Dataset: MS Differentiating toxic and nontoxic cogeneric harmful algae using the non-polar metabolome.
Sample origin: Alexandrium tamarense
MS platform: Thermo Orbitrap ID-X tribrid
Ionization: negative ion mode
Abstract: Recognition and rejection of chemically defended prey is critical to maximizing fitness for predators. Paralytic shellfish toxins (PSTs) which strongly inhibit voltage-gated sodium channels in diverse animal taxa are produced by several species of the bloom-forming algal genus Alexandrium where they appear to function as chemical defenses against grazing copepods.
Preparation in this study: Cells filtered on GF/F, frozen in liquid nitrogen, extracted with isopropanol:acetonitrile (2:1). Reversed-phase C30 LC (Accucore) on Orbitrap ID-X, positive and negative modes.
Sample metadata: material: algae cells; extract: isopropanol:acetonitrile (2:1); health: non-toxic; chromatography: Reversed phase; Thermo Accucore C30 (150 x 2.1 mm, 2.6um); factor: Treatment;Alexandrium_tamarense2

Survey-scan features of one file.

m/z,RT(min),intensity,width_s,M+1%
743.487,3.92,1.3e7,4,43
632.489,3.92,9.6e6,3,44
746.498,3.93,3.3e6,4,41
795.527,3.93,2.6e6,5,45
616.461,3.94,2.3e7,5,37
815.531,3.96,3.5e7,4,52
1009.611,3.96,2.3e6,4,60
745.503,3.96,2.0e6,7,-
642.477,3.99,1.1e7,5,40
796.558,3.99,5.7e6,4,47
967.508,3.99,2.9e6,5,63
893.877,4.00,7.4e6,3,64
821.542,4.00,3.3e6,4,46
469.438,4.00,3.8e7,4,30
630.477,4.01,9.9e6,4,40
649.449,4.01,2.3e6,4,35
844.595,4.02,9.0e6,8,53
607.567,4.02,1.7e6,4,39
656.493,4.03,1.9e7,3,40
771.527,4.03,1.8e6,4,43
821.590,4.04,6.0e6,4,47
935.595,4.05,3.3e6,4,52
793.514,4.07,1.5e8,6,47
1588.037,4.07,2.6e6,4,92
579.535,4.10,6.2e6,4,38
619.567,4.10,1.5e6,7,44
701.500,4.11,2.8e6,4,47
682.508,4.11,2.4e6,5,45
731.489,4.11,8.9e6,3,46
527.412,4.11,3.0e6,4,37
775.497,4.12,6.2e6,4,49
774.500,4.12,1.4e6,4,-
632.489,4.13,6.6e6,4,41
824.553,4.13,1.5e6,4,58
819.530,4.14,1.6e7,4,52
822.537,4.16,2.1e7,4,49
802.605,4.21,8.0e6,4,48
745.503,4.22,3.8e6,4,39
810.574,4.22,1.9e6,4,44
574.483,4.23,1.4e6,2,58
690.531,4.23,3.5e6,4,43
701.480,4.23,1.5e6,4,46
620.489,4.24,1.6e7,4,42
495.443,4.24,2.0e6,6,31
675.465,4.24,2.0e6,5,41
549.527,4.25,6.2e6,11,37
527.412,4.25,1.5e6,6,38
707.489,4.26,9.2e6,4,51
865.530,4.26,1.4e6,3,48
797.542,4.27,2.5e7,4,48
751.496,4.27,7.4e6,6,47
750.500,4.27,1.8e6,6,-
563.540,4.27,1.7e6,6,41
593.551,4.28,2.5e6,6,43
589.450,4.28,2.5e6,4,37
630.477,4.28,1.7e6,5,38
854.564,4.29,4.4e6,4,54
997.647,4.30,3.4e6,4,57
688.492,4.30,3.0e6,4,41
670.508,4.32,7.7e7,5,43
649.552,4.33,2.0e6,6,41
646.505,4.34,3.3e6,6,42
677.609,4.34,1.6e6,26,54
757.505,4.37,3.6e7,4,52
801.512,4.37,9.5e6,6,54
1470.013,4.37,5.7e6,4,111
800.516,4.37,2.4e6,5,-
747.476,4.37,1.4e6,4,-
696.524,4.38,5.2e6,5,50
553.494,4.39,1.4e6,4,35
634.505,4.42,1.9e8,4,42
588.499,4.42,1.9e7,4,42
702.492,4.42,5.5e6,4,45
651.464,4.42,3.0e6,5,39
1224.013,4.43,2.1e6,4,83
640.515,4.45,1.6e6,4,36
748.482,4.46,5.3e6,7,50
847.558,4.46,5.0e6,6,55
1363.042,4.47,3.1e6,3,96
624.476,4.48,3.2e7,3,39
773.534,4.48,2.4e7,4,47
747.518,4.48,7.9e6,6,41
651.495,4.48,4.2e6,4,43
873.574,4.50,1.6e6,4,55
657.473,4.52,5.2e6,5,-
872.626,4.54,1.4e7,5,55
747.526,4.55,2.8e6,4,45
658.477,4.55,2.3e6,6,-
772.594,4.56,1.3e7,5,47
701.480,4.57,6.9e6,7,42
700.484,4.57,1.7e6,7,-
773.542,4.59,2.5e7,5,48
622.505,4.60,4.1e6,4,44
707.558,4.61,1.4e6,8,-
1110.645,4.62,4.1e6,5,71
833.579,4.65,2.9e6,4,45
666.531,4.68,3.1e6,4,44
1052.639,4.69,5.4e6,6,71
716.508,4.69,3.3e6,5,47
648.521,4.70,6.3e7,4,44
602.515,4.70,5.9e6,4,45
762.498,4.70,5.6e6,4,42
665.511,4.70,1.4e6,5,55
638.492,4.71,8.8e6,4,41
601.449,4.71,4.6e6,5,35
733.574,4.71,1.4e6,5,46
761.534,4.74,5.8e6,5,42
658.508,4.75,1.7e6,4,44
949.940,4.77,5.9e6,4,62
497.470,4.78,4.2e7,5,33
799.558,4.78,3.1e6,5,51
787.549,4.79,1.1e7,5,46
753.512,4.80,2.4e6,6,49
709.505,4.80,2.0e6,5,49
677.480,4.81,4.3e6,6,40
523.485,4.83,9.9e6,4,35
821.546,4.83,2.7e6,5,45
843.526,4.83,2.1e6,4,52
566.478,4.84,2.8e6,4,39
703.496,4.86,5.9e6,5,42
591.572,4.86,4.6e6,5,40
621.582,4.86,3.3e6,6,44
702.500,4.86,1.4e6,4,-
835.594,4.87,9.5e6,4,49
158.975,4.93,3.5e6,6,4
776.545,4.94,2.7e6,4,41
761.534,4.95,4.7e6,4,45
653.480,4.95,3.3e6,4,32
802.560,4.97,2.9e6,5,53
787.549,4.99,2.1e7,5,49
580.494,5.00,1.4e6,6,35
523.486,5.01,1.5e6,6,32
621.582,5.03,2.3e6,16,-
753.512,5.03,1.5e6,4,45
617.482,5.06,2.8e6,5,38
703.496,5.07,6.5e6,5,45
591.572,5.07,3.4e6,9,41
702.500,5.07,1.5e6,6,-
649.454,5.12,1.7e6,4,28
729.512,5.14,1.6e6,5,43
660.488,5.16,1.4e6,6,42
691.563,5.17,2.5e6,6,40
1012.710,5.18,2.1e6,5,67
717.579,5.22,2.1e7,5,48
581.526,5.24,1.2e7,4,39
775.550,5.24,2.7e6,4,47
679.496,5.25,1.0e7,5,45
678.500,5.25,2.5e6,5,-
635.489,5.25,2.2e6,4,35
950.673,5.25,1.9e6,4,67
668.547,5.27,1.7e7,3,42
790.561,5.28,6.6e6,5,41
826.569,5.28,1.7e6,4,48
1544.021,5.29,1.5e6,4,115
953.528,5.30,1.4e8,6,75
956.530,5.30,8.9e6,6,39
1021.517,5.30,1.4e6,6,73
1862.061,5.31,4.2e6,3,139
816.576,5.33,1.2e7,6,45
1594.036,5.36,1.6e6,3,110
608.526,5.37,8.9e6,3,41
717.579,5.37,3.1e6,4,46
729.512,5.38,1.1e7,6,48
570.510,5.38,6.7e6,4,40
685.505,5.39,8.6e6,4,47
728.516,5.39,2.4e6,6,-
1326.013,5.39,1.5e6,4,98
481.427,5.39,1.9e6,4,31
626.536,5.39,1.7e6,5,43
972.525,5.41,2.0e6,6,36
969.523,5.42,2.8e7,5,74
801.574,5.44,7.0e6,5,46
1291.884,5.44,1.8e6,4,110
967.544,5.45,3.9e7,4,74
711.520,5.45,6.4e6,6,46
970.545,5.45,2.6e6,5,36
983.539,5.45,2.5e6,7,67
691.599,5.45,1.9e6,6,42
1289.905,5.46,3.4e6,4,100
158.975,5.47,1.5e6,19,-
755.528,5.49,6.6e6,6,48
754.531,5.49,1.7e6,6,-
837.568,5.50,5.8e6,4,54
951.514,5.51,1.4e6,5,72
790.561,5.52,3.7e6,5,45
816.576,5.56,2.2e7,6,49
801.565,5.58,3.5e6,5,47
967.544,5.59,2.9e7,4,79
731.594,5.59,3.7e6,6,48
629.480,5.60,5.0e6,4,40
952.688,5.64,3.5e7,6,66
682.563,5.64,5.3e6,6,42
655.496,5.66,4.6e6,6,39
525.501,5.70,1.5e7,7,35
551.517,5.70,2.6e6,3,35
893.508,5.72,2.2e6,4,64
1464.042,5.72,1.8e6,3,101
777.600,5.72,1.4e6,4,59
983.539,5.75,7.2e7,10,75
1922.082,5.76,6.2e6,5,145
